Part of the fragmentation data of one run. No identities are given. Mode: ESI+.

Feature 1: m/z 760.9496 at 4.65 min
Product m/z  RelativeIntensity
126.0233  3
184.0744  57
185.0755  3
339.2672  6
397.2647  9
398.2697  3
462.2693  3
464.2812  100
465.2849  35
466.2897  8
482.2917  16
483.2992  5
486.2657  11
500.3031  12
501.3104  5
504.2757  27
505.2747  8
506.2700  3
522.2849  80
523.2871  22
524.2903  6
758.5687  6

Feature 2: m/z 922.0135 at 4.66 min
Product m/z  RelativeIntensity
126.0202  2
337.2491  1
340.2879  1
342.8911  1
355.1691  1
421.1845  1
462.2143  1
463.2712  1
464.2794  14
465.1998  1
465.2604  2
465.2899  2
482.2226  1
482.3005  1
484.2984  1
500.2586  1
500.3152  2
613.1586  1
678.0043  1
789.9890  4
791.0035  1
922.0121  100

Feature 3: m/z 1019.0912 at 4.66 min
Product m/z  RelativeIntensity
462.2651  22
463.2680  9
464.2801  92
465.2853  26
466.2827  7
480.2775  14
481.2858  8
482.2905  39
483.2986  12
498.2883  17
499.2882  8
500.3018  66
501.3062  23
502.3047  10
504.2752  6
516.3005  8
522.2850  100
523.2895  24
524.2884  5
999.6093  7
1000.6024  6
1016.6111  5

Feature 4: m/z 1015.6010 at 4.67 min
Product m/z  RelativeIntensity
337.2524  5
339.2665  5
397.2664  3
462.2664  31
463.2634  8
464.2812  100
465.2844  33
466.2812  11
480.2782  14
481.2762  4
482.2908  22
483.2927  7
486.2648  3
498.2869  6
500.3023  23
501.3058  7
502.3078  3
504.2735  8
505.2724  3
522.2851  27
523.2871  13
524.2808  5

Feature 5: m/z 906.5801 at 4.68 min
Product m/z  RelativeIntensity
215.1771  2
339.2638  7
354.2790  3
464.2813  100
465.2832  33
466.2832  9
482.2896  15
483.2912  4
500.3062  14
501.3012  4

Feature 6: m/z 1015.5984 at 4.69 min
Product m/z  RelativeIntensity
337.2552  6
339.2697  4
462.2670  34
463.2693  11
464.2804  100
465.2846  29
466.2828  10
480.2763  13
481.2836  4
482.2919  19
483.2965  6
484.2947  3
498.2879  8
500.3039  24
501.3058  6
502.3028  3
504.2717  8
516.3028  3
522.2856  28
523.2881  13
524.2896  6
965.5047  3

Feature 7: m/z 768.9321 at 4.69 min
Product m/z  RelativeIntensity
321.2538  3
339.2638  6
397.2674  2
464.2819  100
465.2837  32
466.2813  9
482.2920  11
483.2940  5
486.2614  5
500.2986  10
502.2301  4
503.2303  2
504.2766  6
505.2714  2
522.2899  13
523.2864  4
538.2759  4
544.2639  6
545.2719  2

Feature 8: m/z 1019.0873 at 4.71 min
Product m/z  RelativeIntensity
462.2666  20
463.2691  8
464.2821  77
465.2855  24
466.2855  9
480.2734  15
481.2798  7
482.2910  36
483.2921  11
498.2880  13
499.2950  6
500.3034  68
501.3055  18
502.3089  7
504.2692  8
516.2971  9
522.1887  6
522.2846  100
523.2890  21
524.2852  5
999.6098  9
1000.6113  5

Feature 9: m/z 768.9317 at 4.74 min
Product m/z  RelativeIntensity
126.0248  3
302.1436  3
339.2652  8
464.2815  100
465.1954  3
465.2832  29
466.2560  5
466.2837  7
482.2901  12
483.2979  5
486.2701  3
500.3047  8
501.3023  3
502.2330  3
504.2335  4
504.2823  7
522.2855  17
523.2936  5
538.2491  3
538.2836  4
539.2808  3
544.2701  9

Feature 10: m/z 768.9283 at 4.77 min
Product m/z  RelativeIntensity
126.0212  3
184.0736  4
339.2708  5
397.2654  4
462.2711  3
464.2815  100
465.2855  32
466.2769  11
467.2883  3
482.2937  13
483.2997  6
486.2608  3
500.3041  8
501.3115  4
502.2236  3
504.2714  7
522.2840  18
523.2815  5
538.2823  8
539.2880  3
544.2640  8
545.2725  3

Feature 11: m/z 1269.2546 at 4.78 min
Product m/z  RelativeIntensity
464.2840  40
465.2857  13
466.2854  5
482.2953  35
483.2926  9
484.3044  8
500.3039  100
501.3061  22
502.2948  7
522.2869  41
523.2903  10
999.6130  35
1000.6003  28
1001.6124  11
1002.6080  5
1021.5743  23
1022.5840  16
1023.5807  7
1037.5536  24
1038.5547  13
1039.5718  8
1043.5576  6

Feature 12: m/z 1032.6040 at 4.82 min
Product m/z  RelativeIntensity
339.2645  4
462.2648  5
463.2650  3
464.2837  100
465.2833  29
466.2777  8
480.2550  4
482.2925  23
483.2916  7
498.3065  4
500.3033  22
501.3064  5
504.2772  8
516.2955  3
522.2833  21
523.2917  5
524.2816  3
538.2560  7
538.2837  6
544.2672  15
545.2690  4
965.5068  8

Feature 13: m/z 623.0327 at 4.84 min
Product m/z  RelativeIntensity
287.9498  5
289.9432  10
291.9398  5
311.9440  5
331.9529  11
351.9618  8
353.9452  5
373.9644  6
393.9669  22
395.9665  5
413.9758  14
415.9696  14
455.9892  19
457.9832  8
475.9933  19
477.9901  38
478.9809  5
540.0064  100
541.0041  14
558.0157  34
559.0195  5
623.0307  90

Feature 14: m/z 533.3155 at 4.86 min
Product m/z  RelativeIntensity
104.1084  13
145.1039  14
159.1227  10
161.1362  9
184.0734  83
199.1507  9
213.1614  23
227.1781  9
241.1934  11
253.1898  15
255.2113  14
281.2261  10
337.2536  8
363.3018  13
381.3161  87
382.3152  22
399.3232  100
400.3279  33
417.3323  15
461.2771  8
462.2649  18
479.2753  11

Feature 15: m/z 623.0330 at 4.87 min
Product m/z  RelativeIntensity
287.9457  6
289.9450  6
290.9330  5
291.9385  5
311.9486  4
331.9507  11
333.9488  4
351.9604  9
373.9671  5
393.9691  24
395.9637  5
413.9775  15
415.9682  14
455.9873  22
457.9838  5
475.9912  23
476.9926  4
477.9887  37
540.0059  100
541.0048  11
558.0173  33
623.0331  93

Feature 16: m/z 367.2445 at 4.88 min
Product m/z  RelativeIntensity
105.0668  9
110.0970  4
114.0688  4
139.0819  4
148.1246  6
163.0573  4
164.0822  6
175.1512  5
184.0710  5
189.0625  4
195.0972  7
207.0790  4
255.2120  7
268.1295  4
268.1638  4
271.1833  4
285.1862  5
365.1398  4
365.2291  16
365.2727  5
367.2433  100

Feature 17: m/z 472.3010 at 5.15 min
Product m/z  RelativeIntensity
109.1080  15
121.0686  8
121.1030  9
135.0798  7
135.1202  7
163.1516  9
184.0762  26
188.1513  9
199.0841  7
199.1484  12
207.1709  9
312.1183  7
411.2462  10
412.2340  7
414.2932  32
415.3181  13
452.2667  8
452.3031  7
453.3115  7
454.2761  12
469.2479  7
472.2995  100

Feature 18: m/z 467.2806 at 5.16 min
Product m/z  RelativeIntensity
105.0732  15
107.0880  20
133.1052  11
145.1080  10
149.1352  13
159.1188  20
161.1396  10
171.1088  14
184.0745  100
185.1338  13
187.1476  15
199.1526  18
201.1573  13
213.1636  30
241.1877  14
254.2048  15
255.2135  14
351.3022  54
369.3081  23
413.3062  38
414.2953  33
452.3358  10

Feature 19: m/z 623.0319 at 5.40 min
Product m/z  RelativeIntensity
184.0732  6
289.9390  6
291.9437  6
329.9523  4
331.9517  11
333.9469  5
351.9585  7
353.9546  4
373.9622  5
393.9719  20
413.9751  12
415.9697  14
455.9851  19
457.9758  6
475.9912  21
477.9910  33
539.9059  6
540.0056  100
541.0084  11
557.9494  5
558.0177  26
623.0338  91

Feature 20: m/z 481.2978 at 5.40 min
Product m/z  RelativeIntensity
104.1126  7
107.0882  7
126.0220  11
145.1052  10
147.1207  15
149.1379  15
159.1252  15
161.1371  10
173.1325  7
184.0746  100
185.0713  11
199.1518  10
200.1505  7
201.1574  7
215.1839  8
227.1761  12
229.1946  9
255.2080  8
257.2191  10
365.3164  19
383.3296  13
413.2896  8

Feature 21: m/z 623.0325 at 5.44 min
Product m/z  RelativeIntensity
204.9786  4
267.9413  4
269.9393  4
287.9498  5
289.9451  8
290.9229  4
331.9554  10
333.9436  5
351.9586  7
353.9556  5
373.9644  5
393.9676  23
413.9795  15
415.9717  16
455.9850  21
457.9867  4
475.9955  20
477.9910  33
540.0062  100
541.0117  13
558.0125  29
623.0306  100

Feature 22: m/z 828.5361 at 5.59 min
Product m/z  RelativeIntensity
104.1112  42
146.9802  8
184.0744  4
311.2608  3
457.2300  97
458.2339  21
459.2368  4
516.3043  100
517.3092  29
518.3118  7

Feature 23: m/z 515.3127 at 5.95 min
Product m/z  RelativeIntensity
104.1105  29
146.9836  15
184.0751  3
313.2733  15
415.2218  2
459.2462  100
460.2493  7
478.3224  3

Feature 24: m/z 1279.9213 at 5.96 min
Product m/z  RelativeIntensity
104.1105  10
184.0740  100
185.0744  5
459.2463  4
496.3391  37
497.3450  10
498.3365  4
518.3203  23
519.3253  10
522.3572  17
721.4788  4
758.5693  18
759.5722  8
780.5499  20
781.5594  12
782.5731  8
784.5798  26
785.5912  11
1275.8862  4
1276.9052  6
1277.9150  5
1279.9189  14

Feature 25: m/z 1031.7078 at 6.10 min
Product m/z  RelativeIntensity
104.1098  26
184.0745  48
185.0778  2
492.3395  6
504.3433  6
510.3536  91
511.3562  26
512.3604  4
518.3174  3
522.3527  100
523.3607  32
524.3602  6
532.3262  3
544.3409  6
1031.7090  13

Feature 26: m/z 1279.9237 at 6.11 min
Product m/z  RelativeIntensity
104.1107  8
184.0740  100
185.0789  7
496.3369  4
522.3544  71
523.3558  18
524.3571  4
536.3721  3
544.3404  3
758.5686  61
759.5745  29
760.5741  6
780.5526  3
784.5657  2
784.5930  2
1279.9266  28

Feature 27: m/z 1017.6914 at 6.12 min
Product m/z  RelativeIntensity
104.1090  22
184.0743  60
185.0773  3
478.3303  5
485.2681  2
496.3361  87
497.2680  3
497.3411  20
498.3416  6
504.3418  5
510.3510  12
511.3596  3
518.3190  3
522.2386  4
522.3542  100
523.3552  27
524.3594  4
544.3369  7
545.3367  2
1017.6898  12

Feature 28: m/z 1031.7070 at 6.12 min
Product m/z  RelativeIntensity
104.1097  21
105.1156  3
184.0744  49
185.0782  3
485.2653  3
492.3476  6
504.3415  6
510.3532  87
511.3583  28
512.3563  5
518.3168  3
522.2436  4
522.3543  100
523.3556  28
524.3631  6
532.3389  2
544.3335  6
1031.7078  12

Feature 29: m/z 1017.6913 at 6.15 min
Product m/z  RelativeIntensity
104.1090  16
184.0738  33
185.0773  3
492.3459  5
496.3376  14
497.3401  4
510.3520  100
511.3567  23
512.3551  3
522.3537  15
523.3581  5
524.3644  2
532.3342  2

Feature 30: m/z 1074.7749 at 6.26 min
Product m/z  RelativeIntensity
146.9836  15
184.0740  5
575.4993  5
576.5082  2
597.4854  20
598.4868  8
721.4754  34
722.4814  16
723.4852  3
778.5402  4
780.3664  3
780.5510  100
781.5555  46
782.5539  11
783.5644  2

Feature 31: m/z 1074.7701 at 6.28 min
Product m/z  RelativeIntensity
146.9834  14
184.0770  5
575.5018  4
576.5117  2
597.4142  3
597.4841  24
598.4900  7
721.4777  35
722.4843  11
723.4833  2
778.5374  5
779.5380  2
780.5515  100
781.5530  41
782.5594  8

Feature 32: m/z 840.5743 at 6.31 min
Product m/z  RelativeIntensity
146.9835  35
164.9955  3
184.0741  2
341.3032  19
342.3068  5
487.2776  76
488.2807  18
489.2812  3
546.3500  100
547.3542  28
548.3582  4

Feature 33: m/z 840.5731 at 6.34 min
Product m/z  RelativeIntensity
104.1080  4
146.9842  45
184.0742  12
317.2036  3
341.2411  3
341.3020  22
342.3118  5
485.2670  3
487.2794  82
488.2820  20
489.2826  7
544.3338  4
546.3510  100
547.2538  2
547.3552  27
548.3309  5
548.3598  6

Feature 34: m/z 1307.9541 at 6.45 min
Product m/z  RelativeIntensity
104.1097  11
184.0738  100
185.0762  6
524.3693  72
525.3728  21
526.3664  4
538.3832  3
546.3511  19
547.3510  7
721.4849  3
780.5518  17
781.5576  12
782.5688  10
783.5800  5
784.5851  54
785.5898  27
786.5942  7
806.5673  4
1303.9204  4
1304.9285  4
1305.9396  7
1307.9526  27

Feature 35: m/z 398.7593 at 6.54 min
Product m/z  RelativeIntensity
125.0017  8
163.0121  9
181.0283  2
184.0703  9
199.0717  9
200.0764  2
224.1100  2
299.1658  3
311.1830  3
311.2960  8
313.2012  4
317.1739  2
319.1903  13
320.2006  3
331.2094  9
332.2027  2
337.2039  100
338.2101  11
339.2112  7
341.1691  2
355.2136  13
356.2233  5

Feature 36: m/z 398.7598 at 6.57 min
Product m/z  RelativeIntensity
124.9995  6
149.1298  2
163.0179  8
181.0264  5
184.0759  8
199.0728  6
216.9841  2
299.1656  3
311.2969  4
313.2035  5
319.1948  14
320.1964  5
331.2140  12
337.2023  100
338.2072  14
339.2063  7
340.2120  2
349.2240  2
355.2072  17
357.2115  3
360.2120  3
360.2404  2

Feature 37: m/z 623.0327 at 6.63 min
Product m/z  RelativeIntensity
184.0751  8
267.9436  6
287.9526  6
289.9444  14
290.9184  9
331.9532  8
333.9462  6
351.9656  7
393.9688  22
395.9550  7
413.9180  6
413.9674  14
415.9744  18
455.9881  16
457.9862  6
475.9893  19
477.9867  40
478.9749  7
540.0067  100
541.0131  12
558.0192  33
623.0345  95

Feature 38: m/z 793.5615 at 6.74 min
Product m/z  RelativeIntensity
146.9846  16
184.0739  100
185.0762  5
478.3270  3
502.3278  4
503.3219  2
597.4816  5
598.4810  2
623.4987  6
624.4982  2
721.4804  7
722.4775  3
747.4334  2
747.4906  7
748.4860  3
748.5198  3
758.5682  3
780.5483  12
781.5534  7
784.5576  4
784.5909  4
785.5911  3

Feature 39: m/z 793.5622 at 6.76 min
Product m/z  RelativeIntensity
146.9833  14
184.0748  100
185.0792  4
502.3265  5
575.5204  3
597.4835  4
598.4841  3
623.5031  6
624.4988  3
651.5330  3
721.4835  6
722.4915  2
747.4911  7
748.4948  3
758.5648  2
771.4666  2
780.5529  15
781.5533  5
784.5870  6

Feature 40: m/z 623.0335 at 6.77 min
Product m/z  RelativeIntensity
184.0715  15
248.9788  5
269.9348  5
283.0165  10
291.9321  7
331.9500  9
341.3077  8
351.9639  9
373.9610  11
393.9251  6
393.9686  21
413.9752  19
414.9777  5
415.9722  12
455.9884  24
475.9920  24
477.9858  43
540.0071  100
541.0160  11
558.0208  31
559.0164  6
623.0287  89

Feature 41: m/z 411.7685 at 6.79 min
Product m/z  RelativeIntensity
109.1078  7
123.1165  5
125.0003  11
163.0141  26
184.0743  13
216.9813  8
258.0392  7
319.1898  17
321.2222  10
335.1720  7
335.1953  6
337.2019  100
338.1484  4
338.2029  24
339.2188  44
343.2002  10
355.1989  13
356.2256  6
357.2324  11
358.2031  4
360.2150  6
361.2002  4

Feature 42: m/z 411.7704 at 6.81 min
Product m/z  RelativeIntensity
109.0874  4
124.9929  4
135.1205  4
163.0179  19
180.9547  6
181.0235  7
184.0753  14
212.0865  4
216.9755  11
224.1023  9
258.0470  5
319.1884  20
321.1974  5
322.2112  4
335.1957  6
337.2008  100
338.2099  25
339.2126  21
342.2048  5
343.1865  7
355.1902  9
357.2225  17

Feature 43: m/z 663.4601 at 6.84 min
Product m/z  RelativeIntensity
104.1118  8
133.0840  2
134.0890  2
140.1228  2
146.9791  4
184.0733  29
335.2226  1
447.2261  2
459.2514  2
460.2226  2
479.3069  1
487.2797  4
488.2863  2
495.1817  2
503.3366  2
546.3478  3
661.3871  2
663.4646  100

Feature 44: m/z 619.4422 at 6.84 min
Product m/z  RelativeIntensity
165.0969  4
184.0717  6
289.9450  6
331.9520  7
333.9456  3
351.9521  3
353.9485  3
373.9659  3
393.9699  12
395.9747  3
413.9722  5
415.9721  8
455.9874  7
457.9947  4
475.9910  9
477.9893  16
478.9779  3
540.0073  40
558.0139  14
559.0347  3
602.0091  3
619.4388  100

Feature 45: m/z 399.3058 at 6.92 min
Product m/z  RelativeIntensity
125.0051  1
163.0188  6
164.9836  1
181.0173  1
184.0735  6
216.9825  1
258.0569  1
278.0165  1
311.2839  1
313.2063  1
319.1833  5
320.1950  2
331.1935  1
331.2176  2
337.1548  3
337.2050  22
338.2112  4
339.1801  1
339.2305  1
355.2146  1
356.2283  1
399.3063  100

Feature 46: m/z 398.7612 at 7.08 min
Product m/z  RelativeIntensity
121.1015  4
125.0013  7
163.0188  14
181.0230  5
184.0773  6
199.0753  9
216.9776  4
235.9612  4
311.2707  5
313.2080  8
319.1874  15
320.1878  4
331.2148  19
337.1122  4
337.2018  100
338.2034  26
339.1653  4
339.2147  6
340.2102  4
341.2007  5
355.2099  14
396.2881  4

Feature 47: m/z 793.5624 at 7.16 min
Product m/z  RelativeIntensity
146.9837  15
184.0744  100
185.0759  6
597.4859  6
598.4778  3
601.5184  4
623.5002  7
624.5005  3
721.4800  7
722.4824  4
747.4941  9
748.4942  4
780.5548  16
781.5551  7
782.5703  3
784.5865  6
785.5888  2

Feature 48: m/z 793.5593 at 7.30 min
Product m/z  RelativeIntensity
146.9842  14
184.0745  100
185.0773  5
597.4874  5
601.5184  2
623.4957  6
624.5023  3
651.5294  2
721.4828  7
722.4766  3
747.4958  9
748.5025  3
780.5518  16
781.5592  7
782.5623  2
784.5878  4
785.5892  2

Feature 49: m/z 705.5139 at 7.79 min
Product m/z  RelativeIntensity
184.0740  87
185.0753  3
705.5112  100

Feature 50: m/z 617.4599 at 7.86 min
Product m/z  RelativeIntensity
184.0759  8
427.9828  2
477.9984  4
540.0098  2
558.0236  3
615.4376  2
617.4603  100

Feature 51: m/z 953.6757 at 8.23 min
Product m/z  RelativeIntensity
177.1056  2
184.0763  3
577.4942  1
953.6756  100

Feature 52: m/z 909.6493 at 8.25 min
Product m/z  RelativeIntensity
117.1024  1
146.9911  1
184.0757  5
760.5614  1
909.6522  100

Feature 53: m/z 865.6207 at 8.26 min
Product m/z  RelativeIntensity
135.0951  1
146.9458  1
184.0723  3
795.5748  1
865.6252  100

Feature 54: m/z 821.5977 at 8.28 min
Product m/z  RelativeIntensity
146.9831  3
164.9951  1
184.0052  1
184.0738  20
185.0791  1
637.5096  2
638.5182  1
639.4883  1
723.4850  1
758.5189  1
761.5276  1
762.5079  1
809.5853  1
821.5970  100

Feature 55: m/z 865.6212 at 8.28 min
Product m/z  RelativeIntensity
133.0954  1
184.0724  6
782.5649  1
865.6237  100

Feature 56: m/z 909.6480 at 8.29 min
Product m/z  RelativeIntensity
184.0617  8
909.6550  100

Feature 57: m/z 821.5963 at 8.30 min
Product m/z  RelativeIntensity
117.0939  1
125.0067  1
146.9668  2
146.9849  8
184.0741  42
185.0413  1
185.0726  3
327.2932  1
599.4818  1
615.4275  1
615.5483  2
637.4890  3
638.5059  2
641.4524  1
761.3542  1
761.4994  3
762.4839  1
821.5979  100

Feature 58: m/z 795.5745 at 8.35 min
Product m/z  RelativeIntensity
146.9832  21
164.9959  3
184.0751  100
185.0756  5
599.5003  6
611.5050  6
625.5154  6
653.5502  6
654.5552  3
723.4333  3
723.4868  8
724.4973  4
733.5085  3
735.4991  7
736.4879  3
749.5056  7
750.5206  3
782.5681  20
783.5734  13
786.6098  3
792.5519  3
795.5706  8

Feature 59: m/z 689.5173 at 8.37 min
Product m/z  RelativeIntensity
184.0754  12
689.5191  100

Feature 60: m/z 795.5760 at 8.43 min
Product m/z  RelativeIntensity
146.9848  27
184.0749  100
185.0762  9
599.4999  5
603.5324  4
611.5047  6
625.5140  10
626.5164  5
653.5455  7
654.5436  4
723.4929  10
724.4943  5
733.5117  4
735.4929  6
736.4802  4
749.5098  12
750.5165  4
782.5702  24
783.5703  12
784.5784  4
786.6055  8
795.5679  7

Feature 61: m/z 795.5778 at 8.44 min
Product m/z  RelativeIntensity
146.9833  23
184.0750  100
185.0774  4
599.4850  7
600.5057  4
603.5350  3
611.5016  5
612.5015  3
625.5195  9
626.5267  3
653.5517  7
723.4894  9
724.4980  4
735.4911  7
736.4868  3
749.5068  12
750.5107  5
782.5711  20
783.5690  11
784.5828  4
786.5963  6
795.5714  9

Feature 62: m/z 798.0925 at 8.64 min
Product m/z  RelativeIntensity
146.9842  19
184.0736  100
185.0773  5
599.5011  5
600.5026  2
603.5276  3
625.5136  10
626.5227  4
723.4953  9
724.4944  3
749.5082  13
750.5150  6
782.5649  21
783.5689  8
784.5676  3
786.6037  12
787.6073  6
794.5707  3
795.5724  3

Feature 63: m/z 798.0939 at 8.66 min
Product m/z  RelativeIntensity
146.9829  19
184.0741  100
185.0758  6
599.4930  5
600.4966  2
603.5388  3
625.5122  11
626.5215  5
723.4926  9
724.4950  2
749.5093  14
750.5137  6
751.5150  2
782.5667  17
783.5689  10
784.5626  3
786.6017  13
787.6061  6
788.6148  3
794.5665  4
795.5762  4
796.5773  2

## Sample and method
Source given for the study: animalia
Acquired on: maXis
Preparation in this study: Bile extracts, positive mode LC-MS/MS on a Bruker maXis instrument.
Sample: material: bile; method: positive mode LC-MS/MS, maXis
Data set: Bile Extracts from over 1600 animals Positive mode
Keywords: Bile Acids, Animals, Bile Salts
